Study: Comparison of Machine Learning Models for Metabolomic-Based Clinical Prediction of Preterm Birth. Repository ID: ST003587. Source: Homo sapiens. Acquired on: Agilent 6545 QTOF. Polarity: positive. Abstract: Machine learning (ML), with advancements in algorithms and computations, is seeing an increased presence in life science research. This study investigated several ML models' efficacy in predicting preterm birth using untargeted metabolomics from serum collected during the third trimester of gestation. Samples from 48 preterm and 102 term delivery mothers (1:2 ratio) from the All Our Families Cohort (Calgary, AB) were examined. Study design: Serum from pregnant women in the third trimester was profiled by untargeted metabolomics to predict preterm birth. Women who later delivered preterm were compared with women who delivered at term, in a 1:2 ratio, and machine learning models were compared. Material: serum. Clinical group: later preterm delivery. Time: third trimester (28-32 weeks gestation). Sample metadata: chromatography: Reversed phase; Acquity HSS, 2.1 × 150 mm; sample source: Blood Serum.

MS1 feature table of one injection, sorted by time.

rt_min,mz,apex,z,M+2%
9.86,768.514,1.1e3,-,-
9.86,673.423,8.0e2,-,-
9.86,319.224,7.8e2,-,-
9.87,532.360,1.1e3,-,-
9.90,339.213,1.4e3,1,-
9.90,673.924,6.4e2,-,-
9.91,510.347,1.3e3,-,-
9.91,373.237,9.4e2,-,-
9.93,501.332,8.6e2,-,-
9.93,321.239,5.7e2,-,-
9.93,670.944,5.1e2,-,-
9.94,513.326,9.5e2,-,-
9.94,648.932,8.0e2,2,-
9.95,315.195,2.7e3,1,-
9.95,509.846,2.5e3,-,-
9.95,651.410,1.5e3,-,-
9.95,218.106,8.4e2,-,-
9.95,317.208,7.1e2,-,-
9.95,337.176,6.5e2,-,-
9.95,619.305,6.1e2,-,-
9.95,197.593,1.0e3,-,-
9.95,275.161,5.3e2,-,-
9.95,484.383,5.0e2,-,-
9.96,274.180,2.2e3,1,-
9.96,400.125,1.5e3,1,36
9.96,368.218,1.0e3,-,-
9.96,236.095,6.3e2,-,-
9.96,718.529,1.2e3,-,-
9.96,332.137,1.1e3,-,-
9.96,349.669,7.4e2,-,-
9.96,350.167,6.2e2,-,-
9.96,203.106,6.0e2,-,-
9.97,489.339,3.6e3,-,-
9.97,393.158,3.1e3,1,-
9.97,249.184,2.6e3,1,-
9.97,194.593,2.5e3,2,-
9.97,670.314,1.2e3,1,-
9.97,421.745,1.1e3,2,-
9.97,297.240,6.8e2,-,-
9.97,177.081,5.0e2,-,-
9.97,215.106,3.2e3,2,-
9.97,206.101,2.6e3,2,-
9.97,328.179,2.5e3,2,-
9.97,332.221,2.4e3,1,-
9.97,237.112,1.2e3,-,-
9.97,363.156,1.2e3,-,-
9.97,546.354,1.1e3,1,-
9.97,408.122,6.5e2,-,-
9.97,202.591,5.9e2,-,-
9.98,209.117,2.4e3,-,-
9.98,269.138,2.0e3,1,-
9.98,161.096,1.8e3,1,-
9.98,651.911,1.1e3,2,-
9.98,671.375,1.0e3,1,-
9.98,165.054,7.0e2,-,-
9.98,293.173,6.9e2,-,-
9.98,221.117,6.2e2,-,-
9.99,185.589,3.4e3,2,-
9.99,359.218,6.5e2,-,-
9.99,957.630,5.1e2,1,-
9.99,629.397,2.3e3,1,-
9.99,278.165,5.9e2,-,-
10.00,319.187,6.7e2,-,-
10.01,487.833,2.9e3,1,-
10.01,629.898,1.4e3,2,-
10.01,570.354,7.1e2,-,-
10.01,626.919,1.0e3,2,-
10.01,261.183,6.9e2,-,-
10.02,539.318,1.3e3,-,-
10.02,369.202,1.3e3,1,-
10.02,479.319,8.6e2,-,-
10.02,351.183,6.6e2,-,-
10.02,277.215,5.7e2,-,-
10.02,357.201,6.9e2,-,-
10.03,476.274,2.9e3,1,-
10.03,400.722,5.5e2,-,-
10.03,495.293,5.0e2,-,-
10.04,488.335,1.3e3,-,-
10.04,305.208,1.1e3,-,-
10.04,246.623,7.3e2,-,-
10.04,295.226,5.4e2,-,-
10.05,491.313,1.0e3,-,-
10.05,608.386,6.3e2,-,-
10.06,327.192,1.7e3,-,-
10.06,607.885,1.8e3,-,-
10.06,505.310,6.7e2,3,-
10.06,429.142,5.9e2,-,-
10.06,329.208,5.6e2,-,-
10.07,377.192,1.3e3,-,-
10.07,604.906,1.3e3,-,-
10.07,269.208,6.9e2,-,-
10.08,607.384,2.9e3,-,-
10.09,465.820,2.5e3,2,-
10.09,503.658,5.1e2,3,-
10.09,250.179,5.1e2,-,-
10.09,674.503,1.0e3,-,-
10.09,339.192,5.7e2,-,-
10.10,469.300,9.4e2,-,-
10.10,457.306,7.2e2,-,-
10.11,467.261,1.7e3,1,-
10.11,295.645,7.1e2,-,-
10.11,526.302,5.5e2,2,-
10.12,297.146,1.9e3,2,-
10.12,765.987,1.4e3,2,-
10.12,605.407,8.6e2,2,-
10.12,524.299,8.0e2,2,-
10.12,313.670,5.2e2,-,-
10.12,276.633,5.2e2,-,-
10.12,522.796,5.1e2,2,-
10.12,515.312,3.6e3,2,-
10.12,586.307,2.5e3,1,-
10.12,991.670,2.1e3,1,-
10.12,580.291,1.1e3,-,-
10.12,913.604,8.9e2,1,-
10.12,275.134,5.2e2,-,-
10.13,534.293,8.6e2,1,-
10.13,298.144,7.0e2,-,-
10.13,296.146,6.2e2,-,-
10.13,762.977,5.3e2,-,-
10.14,603.298,1.3e3,-,-
10.14,540.317,6.3e2,2,-
10.14,597.280,5.1e2,-,-
10.15,292.654,1.4e3,2,-
10.15,445.309,7.8e2,-,-
10.15,576.279,7.0e2,-,-
10.15,267.172,2.7e3,1,-
10.15,98.984,1.1e3,-,-
10.16,312.229,5.5e2,-,-
10.16,586.374,7.9e2,-,-
10.17,140.068,1.7e3,-,-
10.18,585.370,3.6e3,2,-
10.18,582.893,1.5e3,2,-
10.19,870.582,6.5e2,-,-
10.19,702.443,6.3e2,-,-
10.19,574.379,5.9e2,-,-
10.20,443.807,2.5e3,1,-
10.20,435.293,7.4e2,2,-
10.21,869.578,1.3e3,-,-
10.21,630.477,8.6e2,-,-
10.21,279.231,7.2e2,-,-
10.21,475.959,6.7e2,3,-
10.21,474.306,5.8e2,-,-
10.21,490.634,5.6e2,-,-
10.22,702.945,5.2e2,-,-
10.22,369.099,8.5e2,-,-
10.22,371.096,5.9e2,-,-
10.23,444.308,1.1e3,-,-
10.23,319.224,1.8e3,-,-
10.23,280.654,9.5e2,-,-
10.24,343.223,2.4e3,1,-
10.24,560.880,2.1e3,1,-
10.25,544.336,1.5e3,1,-
10.26,561.381,1.3e3,-,-
10.27,345.166,1.1e3,-,-
10.27,564.360,9.2e2,-,-
10.28,680.431,1.1e3,-,-
10.28,552.364,7.6e2,-,-
10.28,287.198,6.0e2,-,-
10.30,204.139,1.1e3,-,-
10.30,422.295,8.5e2,-,-
10.30,425.274,6.8e2,-,-
10.30,413.280,5.6e2,-,-
10.30,461.618,5.0e2,-,-
10.31,431.315,5.6e2,-,-
10.31,677.952,6.5e2,2,-
10.32,825.553,2.2e3,1,-
10.32,680.932,7.1e2,2,-
10.32,538.867,2.5e3,2,-
10.32,820.596,5.4e2,-,-
10.33,421.793,1.7e3,-,-
10.33,542.347,1.1e3,-,-
10.33,530.353,6.7e2,-,-
10.33,259.631,6.4e2,-,-
10.34,502.289,1.1e3,1,-
10.34,461.284,8.1e2,-,-
10.34,166.581,8.3e2,-,-
10.34,539.333,5.2e2,3,-
10.35,586.451,7.3e2,-,-
10.36,480.308,3.2e3,1,-
10.36,198.601,1.2e3,2,-
10.36,295.169,5.6e2,-,-
10.36,347.255,5.2e2,-,-
10.36,658.418,1.6e3,2,-
10.36,656.441,6.0e2,-,-
10.37,591.407,3.5e3,1,-
10.37,291.161,1.0e3,-,-
10.37,795.541,1.0e3,1,-
10.37,333.167,5.1e2,-,-
10.37,446.608,4.8e2,-,-
10.37,399.174,2.0e3,1,-
10.37,393.157,1.1e3,-,-
10.37,409.266,9.6e2,2,-
10.38,438.297,1.4e3,1,-
10.38,328.179,9.9e2,2,-
10.38,347.182,9.1e2,-,-
10.38,416.165,8.0e2,-,-
10.38,319.187,6.2e2,-,-
10.38,224.093,8.2e2,2,-
10.38,333.145,7.9e2,-,-
10.38,221.117,6.6e2,-,-
